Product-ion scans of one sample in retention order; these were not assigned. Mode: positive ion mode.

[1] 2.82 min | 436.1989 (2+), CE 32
- very strong (>70%): 110.071, 436.199
- strong (30-70%): 369.680
- medium (10-30%): 187.108, 370.179, 378.685, 383.679, 427.193, 629.290
- weak (<10%): 312.166, 379.190, 392.682, 427.691, 601.292

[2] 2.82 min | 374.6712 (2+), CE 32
- very strong (>70%): 110.071, 374.671
- medium (10-30%): 178.134, 223.155, 251.150, 498.192, 611.274
- weak (<10%): 84.081, 129.102, 138.067, 355.162, 366.160, 370.133, 483.217

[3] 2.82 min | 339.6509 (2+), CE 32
- very strong (>70%): 129.102
- strong (30-70%): 82.029, 128.034, 245.119
- medium (10-30%): 84.044, 84.081, 106.050, 216.134, 227.103, 236.113, 254.124, 316.649, 378.199, 507.244

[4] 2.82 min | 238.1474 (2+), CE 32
- very strong (>70%): 86.097
- strong (30-70%): 74.060, 84.081, 129.102
- medium (10-30%): 56.050, 84.045, 132.102, 230.150, 344.193, 374.240
- weak (<10%): 206.632, 208.108, 212.139, 226.119

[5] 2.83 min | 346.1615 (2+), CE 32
- very strong (>70%): 110.071
- strong (30-70%): 84.045, 223.156, 241.082, 251.150
- medium (10-30%): 130.050, 178.134, 203.614, 290.161, 310.104, 337.649, 346.163, 365.193, 434.214

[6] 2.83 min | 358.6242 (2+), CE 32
- very strong (>70%): 314.616
- strong (30-70%): 336.607
- medium (10-30%): 60.045, 84.044, 256.094, 262.095, 271.100, 299.611, 305.611, 315.117, 337.109
- weak (<10%): 290.605, 306.110, 327.606

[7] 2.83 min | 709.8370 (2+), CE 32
- very strong (>70%): 709.840
- medium (10-30%): 105.066, 110.072, 129.102, 216.098
- weak (<10%): 167.093, 181.061, 195.087, 199.072, 261.156, 287.135, 602.291, 700.835, 701.323

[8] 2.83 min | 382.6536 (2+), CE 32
- very strong (>70%): 382.654
- strong (30-70%): 84.044, 295.622, 360.143, 374.141
- medium (10-30%): 101.071, 110.072, 216.589, 231.593, 280.616, 296.118, 309.619, 318.625, 373.169

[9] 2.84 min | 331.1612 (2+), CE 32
- very strong (>70%): 84.044, 183.113
- strong (30-70%): 72.081, 102.055, 367.208, 397.184, 496.255
- medium (10-30%): 70.065, 112.087, 130.050, 148.060, 157.108, 433.205, 468.261

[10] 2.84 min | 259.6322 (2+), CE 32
- very strong (>70%): 85.029, 304.162
- strong (30-70%): 84.044, 84.081, 130.050, 187.108
- medium (10-30%): 70.065, 72.081, 88.039, 99.044, 127.086, 148.060, 201.076, 286.150

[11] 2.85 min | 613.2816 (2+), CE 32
- very strong (>70%): 591.288
- strong (30-70%): 591.786
- medium (10-30%): 110.072, 131.082, 613.280
- weak (<10%): 129.102, 242.113, 431.273, 568.333, 576.279, 582.290, 582.773, 940.448

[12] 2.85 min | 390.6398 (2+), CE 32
- very strong (>70%): 112.051
- strong (30-70%): 110.072, 129.102
- medium (10-30%): 84.045, 84.081, 149.024, 239.150, 240.136, 244.083, 288.602, 339.126, 372.191, 373.172, 390.640

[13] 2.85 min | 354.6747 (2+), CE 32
- very strong (>70%): 84.045, 110.072
- medium (10-30%): 72.082, 84.081, 101.071, 129.067, 130.050, 136.076, 173.130, 178.133, 223.157, 241.084, 251.151, 434.211

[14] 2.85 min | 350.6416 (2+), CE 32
- very strong (>70%): 110.072
- strong (30-70%): 84.044, 84.081, 129.103
- medium (10-30%): 70.066, 88.040, 102.055, 130.050, 159.077, 195.086, 328.640
- weak (<10%): 221.096, 336.932, 352.163

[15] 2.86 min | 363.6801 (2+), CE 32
- very strong (>70%): 84.044, 110.072
- strong (30-70%): 130.050, 147.077, 223.156, 251.152
- medium (10-30%): 101.071, 129.066, 241.083, 337.641, 346.159, 365.193, 434.208, 452.227

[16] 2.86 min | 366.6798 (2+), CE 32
- very strong (>70%): 84.044
- strong (30-70%): 70.065, 86.096, 130.050, 138.055
- medium (10-30%): 70.029, 101.071, 102.055, 110.072, 116.071, 147.075, 168.065, 344.599, 412.212

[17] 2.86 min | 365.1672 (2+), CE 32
- very strong (>70%): 70.065
- strong (30-70%): 87.055, 110.071, 116.071
- medium (10-30%): 70.029, 84.045, 88.039, 130.050, 147.077, 184.072, 348.144, 356.656, 386.210, 501.241

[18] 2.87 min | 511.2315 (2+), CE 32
- very strong (>70%): 489.236
- strong (30-70%): 474.231, 489.737
- medium (10-30%): 173.092, 175.119, 474.732
- weak (<10%): 112.087, 125.071, 143.082, 183.077, 201.087, 331.220, 432.713, 480.230

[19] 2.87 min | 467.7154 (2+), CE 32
- very strong (>70%): 445.720
- strong (30-70%): 430.714, 446.222
- medium (10-30%): 175.119, 431.216
- weak (<10%): 70.065, 84.044, 110.073, 112.087, 125.071, 166.113, 173.092, 389.196, 436.715

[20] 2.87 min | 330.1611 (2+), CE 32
- very strong (>70%): 110.071, 136.076, 330.161
- strong (30-70%): 84.081
- medium (10-30%): 84.045, 102.055, 129.103, 148.058, 162.092, 178.061, 220.119, 248.628, 256.636, 496.254

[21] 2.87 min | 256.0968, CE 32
- very strong (>70%): 256.097
- weak (<10%): 64.019, 64.027, 70.065, 84.044, 102.055, 108.044, 110.072, 125.071, 183.912, 212.105, 240.086

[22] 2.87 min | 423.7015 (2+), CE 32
- very strong (>70%): 141.066, 159.076
- strong (30-70%): 72.081, 102.055, 129.102, 187.071, 661.316
- medium (10-30%): 84.044, 84.081, 124.039, 239.150, 240.134, 262.140, 373.172

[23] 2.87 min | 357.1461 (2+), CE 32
- very strong (>70%): 70.065
- strong (30-70%): 110.071, 116.070
- medium (10-30%): 70.029, 72.081, 84.044, 84.081, 88.039, 129.102, 352.163, 386.190, 599.211
- weak (<10%): 112.087, 598.216

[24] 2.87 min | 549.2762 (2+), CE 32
- very strong (>70%): 549.276
- medium (10-30%): 84.045, 101.071, 110.071, 130.050, 147.076, 372.198, 476.236, 540.755
- weak (<10%): 86.097, 216.100, 257.123, 509.255, 622.349

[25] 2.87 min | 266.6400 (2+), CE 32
- very strong (>70%): 110.072
- strong (30-70%): 60.045, 70.065, 84.044
- medium (10-30%): 72.081, 86.096, 166.061, 175.120, 183.113, 278.136, 362.179
- weak (<10%): 102.055, 112.087, 251.152

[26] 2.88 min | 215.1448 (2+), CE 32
- very strong (>70%): 72.081
- medium (10-30%): 169.098, 187.108
- weak (<10%): 55.054, 74.060, 84.045, 86.096, 143.118

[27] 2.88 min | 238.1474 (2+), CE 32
- very strong (>70%): 86.096
- strong (30-70%): 74.060, 84.045, 84.081, 129.102
- medium (10-30%): 56.050, 132.103, 208.109, 212.140, 230.150, 344.192, 374.242
- weak (<10%): 206.635, 215.637

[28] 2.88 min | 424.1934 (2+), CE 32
- very strong (>70%): 141.066, 159.076
- strong (30-70%): 72.081, 102.055, 129.102, 187.071, 661.316
- medium (10-30%): 84.044, 84.081, 124.039, 239.150, 240.134, 262.139, 373.174

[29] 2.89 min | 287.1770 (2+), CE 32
- very strong (>70%): 287.178
- strong (30-70%): 230.635
- medium (10-30%): 70.065, 84.044, 86.096, 175.119, 222.656, 231.137
- weak (<10%): 112.087, 221.630, 222.123, 225.645, 248.650, 278.170

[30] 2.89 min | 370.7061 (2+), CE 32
- very strong (>70%): 110.071, 370.706
- strong (30-70%): 86.096
- medium (10-30%): 84.081, 87.055, 129.102, 155.093, 249.098, 266.125, 314.166, 362.193
- weak (<10%): 296.645, 305.156, 348.203

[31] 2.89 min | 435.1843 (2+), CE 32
- very strong (>70%): 435.183
- strong (30-70%): 141.066, 159.076
- medium (10-30%): 84.045, 84.081, 102.055, 124.039, 129.102, 187.071, 324.078, 342.153, 683.301
- weak (<10%): 546.290, 568.271

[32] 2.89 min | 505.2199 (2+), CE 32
- very strong (>70%): 129.102, 141.066, 159.076, 463.197
- strong (30-70%): 72.081, 84.045, 84.081, 102.055, 187.071, 403.182, 463.698, 478.204, 483.250
- medium (10-30%): 457.197

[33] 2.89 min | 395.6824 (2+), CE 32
- very strong (>70%): 129.102
- strong (30-70%): 72.081, 84.044, 84.081, 240.134, 262.140, 337.150, 355.161, 373.172
- medium (10-30%): 102.055, 134.044, 239.150, 372.188, 390.195

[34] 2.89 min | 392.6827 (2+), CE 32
- very strong (>70%): 392.682
- strong (30-70%): 110.071, 156.077
- medium (10-30%): 187.107, 335.170
- weak (<10%): 72.081, 112.087, 239.150, 241.129, 335.673, 369.679, 383.678, 486.262, 629.287

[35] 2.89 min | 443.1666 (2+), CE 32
- very strong (>70%): 443.167
- strong (30-70%): 350.135
- medium (10-30%): 141.066, 159.077, 187.071, 226.103, 283.616, 284.111, 292.622, 376.647, 385.653
- weak (<10%): 84.081, 102.055, 434.162

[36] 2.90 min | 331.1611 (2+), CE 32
- very strong (>70%): 84.044, 183.113
- strong (30-70%): 72.081, 102.055, 129.102, 367.209, 397.183, 496.252
- medium (10-30%): 70.065, 112.087, 130.050, 148.060, 226.118, 468.256

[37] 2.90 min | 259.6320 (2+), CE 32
- very strong (>70%): 84.081, 187.108, 304.161
- strong (30-70%): 72.081, 84.044, 88.039, 130.050
- medium (10-30%): 70.065, 85.029, 127.086, 129.102, 148.060, 241.080, 286.153

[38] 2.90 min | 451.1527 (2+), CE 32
- very strong (>70%): 159.077, 451.153
- strong (30-70%): 84.044, 84.081, 102.055, 129.102, 141.066, 187.071, 358.122, 384.635
- medium (10-30%): 110.072, 124.040, 393.640, 442.149

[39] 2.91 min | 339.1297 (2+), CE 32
- very strong (>70%): 110.072
- strong (30-70%): 72.081, 84.044, 88.039
- medium (10-30%): 70.029, 76.039, 129.102, 145.062, 191.067, 221.112, 236.157, 273.137, 301.129, 358.154

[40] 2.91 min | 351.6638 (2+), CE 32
- very strong (>70%): 136.076
- strong (30-70%): 84.044, 110.071, 130.050, 147.077, 321.154, 332.172
- medium (10-30%): 84.081, 101.071, 110.097, 195.115, 304.179, 329.669, 351.664

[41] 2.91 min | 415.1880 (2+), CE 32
- very strong (>70%): 129.102
- strong (30-70%): 72.081, 84.045, 84.081, 141.066, 159.076, 240.134, 415.186
- medium (10-30%): 102.055, 134.045, 187.072, 262.141, 373.172, 406.675

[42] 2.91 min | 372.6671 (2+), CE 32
- very strong (>70%): 70.065, 129.102
- strong (30-70%): 84.081, 110.071, 116.071, 239.150, 240.134
- medium (10-30%): 84.044, 87.056, 88.040, 102.055, 136.077, 372.666, 501.240

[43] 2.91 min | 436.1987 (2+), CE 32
- very strong (>70%): 110.071, 436.196
- medium (10-30%): 84.044, 102.056, 129.103, 141.065, 159.076, 187.108, 369.680, 378.685, 383.675, 427.190
- weak (<10%): 84.080, 187.071

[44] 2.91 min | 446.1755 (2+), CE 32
- very strong (>70%): 446.174
- strong (30-70%): 86.097, 110.071
- medium (10-30%): 84.045, 84.081, 129.103, 136.077, 324.083, 435.230, 436.689, 437.192, 554.781, 568.269, 869.350

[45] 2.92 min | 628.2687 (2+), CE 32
- very strong (>70%): 606.275
- strong (30-70%): 606.772, 628.269
- medium (10-30%): 110.071, 185.092
- weak (<10%): 213.087, 385.700, 390.210, 518.307, 535.753, 542.225, 597.275, 597.764, 770.398

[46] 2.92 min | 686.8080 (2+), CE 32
- very strong (>70%): 686.809
- medium (10-30%): 110.071, 486.731, 579.762
- weak (<10%): 129.102, 215.103, 253.094, 429.216, 544.242, 580.261, 605.336, 677.801, 720.356, 857.424

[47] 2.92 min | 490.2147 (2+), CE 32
- very strong (>70%): 129.102, 463.199
- strong (30-70%): 237.087, 463.699
- medium (10-30%): 72.081, 84.045, 84.081, 110.072, 240.134, 262.140, 265.082, 437.129, 661.315
- weak (<10%): 136.040

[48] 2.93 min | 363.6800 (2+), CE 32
- very strong (>70%): 84.044, 110.071, 130.050, 147.076
- strong (30-70%): 223.155, 241.081, 251.150
- medium (10-30%): 101.071, 102.055, 129.066, 346.162, 365.193, 434.218, 452.225

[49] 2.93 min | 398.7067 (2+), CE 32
- very strong (>70%): 110.071, 398.706
- medium (10-30%): 659.349
- weak (<10%): 86.096, 130.050, 147.076, 155.092, 266.124, 381.188, 390.196, 531.293

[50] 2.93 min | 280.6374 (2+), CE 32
- very strong (>70%): 84.044
- strong (30-70%): 175.119, 280.637, 299.062, 304.161, 433.204
- medium (10-30%): 56.050, 70.065, 102.055, 116.071, 158.093, 185.092
- weak (<10%): 265.019, 283.031

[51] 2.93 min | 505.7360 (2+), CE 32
- very strong (>70%): 483.742
- strong (30-70%): 484.243
- medium (10-30%): 110.072, 129.102, 141.066, 159.077, 505.740, 568.334
- weak (<10%): 72.081, 84.045, 84.081, 102.055, 187.071, 431.277

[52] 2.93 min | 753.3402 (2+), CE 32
- very strong (>70%): 753.343
- medium (10-30%): 110.071
- weak (<10%): 129.102, 253.093, 292.129, 349.127, 482.162, 638.805, 639.308, 744.350, 744.829, 745.310, 1024.514, 1139.543

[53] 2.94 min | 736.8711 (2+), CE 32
- very strong (>70%): 736.874
- strong (30-70%): 129.102
- weak (<10%): 102.055, 130.050, 147.077, 240.135, 275.172, 652.293, 663.836, 664.339, 670.313, 675.375, 728.370, 874.471

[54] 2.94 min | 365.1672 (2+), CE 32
- very strong (>70%): 70.065, 116.071
- strong (30-70%): 87.055, 110.071
- medium (10-30%): 70.029, 84.044, 88.040, 98.023, 348.140, 386.210, 501.236
- weak (<10%): 147.076, 184.072, 251.151

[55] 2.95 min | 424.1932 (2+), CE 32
- very strong (>70%): 141.066, 159.077
- strong (30-70%): 72.081, 102.055, 129.103, 187.072, 661.319
- medium (10-30%): 84.045, 84.081, 124.039, 239.149, 240.134, 262.141, 373.171

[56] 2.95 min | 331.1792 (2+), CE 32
- very strong (>70%): 143.118
- strong (30-70%): 86.096, 491.246
- medium (10-30%): 129.102, 171.113, 216.135, 258.106
- weak (<10%): 84.044, 84.081, 130.050, 241.083, 322.173, 345.177, 492.248

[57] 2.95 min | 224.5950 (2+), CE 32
- very strong (>70%): 136.076, 170.076
- strong (30-70%): 107.049, 110.071, 176.082, 227.042
- medium (10-30%): 84.045, 121.065, 170.578, 193.079, 207.032, 208.032, 219.088, 279.108

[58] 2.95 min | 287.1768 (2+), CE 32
- very strong (>70%): 287.178
- strong (30-70%): 230.635
- medium (10-30%): 70.065, 84.045, 86.096, 175.119, 221.629, 231.136
- weak (<10%): 112.087, 166.114, 222.124, 222.657, 248.648, 278.173

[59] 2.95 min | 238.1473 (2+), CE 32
- very strong (>70%): 86.097
- strong (30-70%): 74.060, 84.045, 84.081, 129.102
- medium (10-30%): 56.050, 132.101, 212.138, 224.064, 230.150, 344.192, 374.241
- weak (<10%): 206.631, 215.144

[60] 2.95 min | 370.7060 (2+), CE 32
- very strong (>70%): 110.071, 370.706
- strong (30-70%): 86.097
- medium (10-30%): 84.081, 87.055, 129.102, 155.093, 249.099, 266.125, 296.646, 305.651, 314.164, 362.194
- weak (<10%): 305.153

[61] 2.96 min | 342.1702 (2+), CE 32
- very strong (>70%): 84.081, 110.071, 129.102, 136.075, 342.171
- strong (30-70%): 143.118, 164.082, 216.134, 326.824
- medium (10-30%): 84.044, 86.097, 165.055, 327.494, 513.229

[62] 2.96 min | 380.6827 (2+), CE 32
- very strong (>70%): 336.674
- strong (30-70%): 358.688
- medium (10-30%): 70.065, 84.044, 166.114, 175.119, 185.092, 230.635, 337.176
- weak (<10%): 102.055, 110.072, 112.087, 295.154, 359.189

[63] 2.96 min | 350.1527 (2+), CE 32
- very strong (>70%): 350.152
- strong (30-70%): 341.640
- medium (10-30%): 84.045, 197.592, 203.592, 212.596, 318.638, 327.644, 341.146
- weak (<10%): 102.055, 110.072, 221.602, 332.633, 335.147

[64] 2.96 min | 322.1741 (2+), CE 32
- very strong (>70%): 86.097
- strong (30-70%): 84.044, 102.055, 143.118
- medium (10-30%): 70.065, 84.081, 110.071, 129.102, 130.050, 147.076, 183.113, 196.109, 215.996, 226.118

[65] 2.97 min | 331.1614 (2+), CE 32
- very strong (>70%): 143.118
- strong (30-70%): 86.096, 129.102, 491.247
- medium (10-30%): 84.044, 171.113, 216.134, 258.108, 345.177
- weak (<10%): 84.081, 130.051, 183.113, 241.082, 492.254

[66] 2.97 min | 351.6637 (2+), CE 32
- very strong (>70%): 84.044, 110.072
- strong (30-70%): 84.081, 130.051, 136.076
- medium (10-30%): 101.072, 102.055, 129.103, 147.077, 308.011, 321.155, 323.480, 329.146, 332.172

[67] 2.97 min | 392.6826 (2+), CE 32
- very strong (>70%): 110.071, 392.683
- strong (30-70%): 156.077, 335.170
- medium (10-30%): 72.081, 187.108, 260.069
- weak (<10%): 70.065, 84.045, 232.074, 259.065, 267.110, 335.672, 369.680

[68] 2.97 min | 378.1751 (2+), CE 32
- very strong (>70%): 70.065
- strong (30-70%): 116.071
- medium (10-30%): 87.055, 98.023, 110.072, 113.071, 141.066, 196.063, 231.098, 255.108, 378.172, 501.240
- weak (<10%): 88.039, 312.624

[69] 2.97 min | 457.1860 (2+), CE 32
- very strong (>70%): 72.081
- strong (30-70%): 110.071
- medium (10-30%): 169.097, 187.107, 215.103, 253.093, 699.270, 814.295
- weak (<10%): 399.163, 457.180, 553.200, 628.237

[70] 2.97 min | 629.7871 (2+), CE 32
- very strong (>70%): 629.788
- medium (10-30%): 129.102, 157.097, 186.124, 445.240
- weak (<10%): 101.071, 185.092, 204.135, 261.157, 370.219, 428.178, 532.274, 621.279, 703.346

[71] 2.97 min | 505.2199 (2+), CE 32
- very strong (>70%): 129.102, 159.077, 463.197
- strong (30-70%): 72.081, 84.044, 84.081, 102.055, 141.066, 187.071, 463.700
- medium (10-30%): 110.072, 403.182, 457.193, 483.739

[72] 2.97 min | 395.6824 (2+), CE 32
- very strong (>70%): 129.102
- strong (30-70%): 72.081, 84.045, 240.135, 262.140, 337.151, 355.162, 373.173
- medium (10-30%): 84.081, 102.055, 181.061, 227.066, 239.151, 390.198

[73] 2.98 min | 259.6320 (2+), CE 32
- very strong (>70%): 242.091, 304.161
- strong (30-70%): 84.044, 84.081, 187.107, 231.073
- medium (10-30%): 70.065, 72.081, 88.040, 108.044, 125.071, 128.046, 129.102, 130.050

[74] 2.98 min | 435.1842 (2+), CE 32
- very strong (>70%): 435.183
- medium (10-30%): 84.081, 102.055, 129.102, 141.066, 159.077, 187.072
- weak (<10%): 84.044, 124.039, 324.163, 377.671, 550.259, 568.271, 683.296

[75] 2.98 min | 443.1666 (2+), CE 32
- very strong (>70%): 443.167
- strong (30-70%): 376.648
- medium (10-30%): 84.081, 226.103, 377.145, 385.654, 434.162
- weak (<10%): 102.055, 141.066, 159.077, 283.616, 350.133, 368.137, 434.657

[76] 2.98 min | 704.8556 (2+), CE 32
- very strong (>70%): 704.858
- medium (10-30%): 200.139
- weak (<10%): 110.072, 129.102, 155.119, 183.113, 228.134, 431.273, 568.334, 591.296, 696.351, 696.831, 824.454, 939.476

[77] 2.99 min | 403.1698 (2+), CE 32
- very strong (>70%): 147.077
- strong (30-70%): 72.081, 84.045, 130.050, 175.120, 185.129, 304.165, 357.657, 372.664, 534.255
- medium (10-30%): 98.097, 110.072, 142.087, 213.126

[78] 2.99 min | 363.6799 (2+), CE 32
- very strong (>70%): 84.044, 110.072
- strong (30-70%): 130.050, 136.076, 147.077, 155.082
- medium (10-30%): 101.071, 102.055, 195.086, 223.156, 241.081, 251.151, 357.833, 437.190

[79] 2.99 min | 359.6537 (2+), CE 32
- very strong (>70%): 175.119, 304.162, 329.145
- strong (30-70%): 70.065, 84.044, 88.039, 102.055, 140.034, 285.612, 415.194, 433.206
- medium (10-30%): 112.087, 158.092, 307.624

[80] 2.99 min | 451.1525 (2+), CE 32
- very strong (>70%): 451.153
- strong (30-70%): 84.081, 141.066, 159.076, 384.636, 442.147
- medium (10-30%): 84.045, 102.055, 129.102, 187.072, 358.122, 393.637, 433.640, 442.641

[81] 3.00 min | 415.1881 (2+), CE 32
- very strong (>70%): 129.102
- strong (30-70%): 72.081, 84.044, 84.081, 141.066, 159.076, 415.189
- medium (10-30%): 102.055, 187.071, 240.134, 262.140, 337.151, 373.172, 406.678

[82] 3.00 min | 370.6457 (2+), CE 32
- very strong (>70%): 110.071
- strong (30-70%): 86.096, 348.648
- medium (10-30%): 84.044, 84.081, 87.055, 129.102, 155.093, 249.098, 266.124, 314.165, 349.154, 362.194
- weak (<10%): 209.138

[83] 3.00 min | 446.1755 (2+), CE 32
- very strong (>70%): 446.176
- medium (10-30%): 70.065, 84.045, 85.029, 106.050, 110.072, 116.071, 127.039, 129.103, 436.168, 436.693, 437.195, 729.331, 869.356

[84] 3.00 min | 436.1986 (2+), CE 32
- very strong (>70%): 110.071
- strong (30-70%): 129.102, 141.066, 159.076, 187.072, 409.714
- medium (10-30%): 84.044, 84.081, 102.055, 124.039, 369.677, 378.173, 409.160, 427.175

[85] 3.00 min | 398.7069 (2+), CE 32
- very strong (>70%): 110.072
- strong (30-70%): 398.708
- medium (10-30%): 84.044, 147.077, 659.352
- weak (<10%): 70.065, 84.081, 86.097, 129.102, 130.050, 155.093, 249.099, 381.185, 531.295

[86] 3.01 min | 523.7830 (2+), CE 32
- very strong (>70%): 523.783
- strong (30-70%): 129.102
- medium (10-30%): 84.081, 105.066, 110.072, 117.103, 216.098, 228.135, 410.219, 477.253, 576.311, 691.338, 819.430
- weak (<10%): 84.045

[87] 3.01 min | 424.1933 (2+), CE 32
- very strong (>70%): 141.066, 159.077, 187.071
- strong (30-70%): 72.081, 102.055, 129.102, 262.138
- medium (10-30%): 84.045, 84.081, 101.071, 239.149, 240.134, 546.285, 661.311

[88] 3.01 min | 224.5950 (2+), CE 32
- very strong (>70%): 227.042
- medium (10-30%): 207.033, 208.034, 209.032, 228.023, 229.009
- weak (<10%): 136.075, 170.075, 210.012, 211.005

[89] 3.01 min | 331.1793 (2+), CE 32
- very strong (>70%): 143.118
- strong (30-70%): 84.044, 86.097, 129.102, 183.113
- medium (10-30%): 72.081, 102.055, 130.050, 171.114, 216.136, 258.109, 367.212, 397.182, 491.245

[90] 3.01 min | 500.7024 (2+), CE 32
- very strong (>70%): 72.081
- strong (30-70%): 110.072, 215.103
- medium (10-30%): 169.097, 187.107, 253.094, 500.702, 786.304, 901.325
- weak (<10%): 106.050, 474.193, 486.204, 492.191, 553.202

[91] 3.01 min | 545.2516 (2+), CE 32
- very strong (>70%): 536.742
- strong (30-70%): 84.045, 101.071, 110.072, 155.081, 536.246, 537.238, 545.251
- medium (10-30%): 84.081, 129.102, 154.098, 182.093, 276.156, 311.136

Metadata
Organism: Homo sapiens
MS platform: Thermo Q Exactive HF-X Orbitrap
Study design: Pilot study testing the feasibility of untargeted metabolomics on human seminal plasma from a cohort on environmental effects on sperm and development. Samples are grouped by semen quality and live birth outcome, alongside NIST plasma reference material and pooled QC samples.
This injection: material: seminal plasma; birth outcome: Not-live birth; clinical group: low semen quality; seminal quality: LSQ
Data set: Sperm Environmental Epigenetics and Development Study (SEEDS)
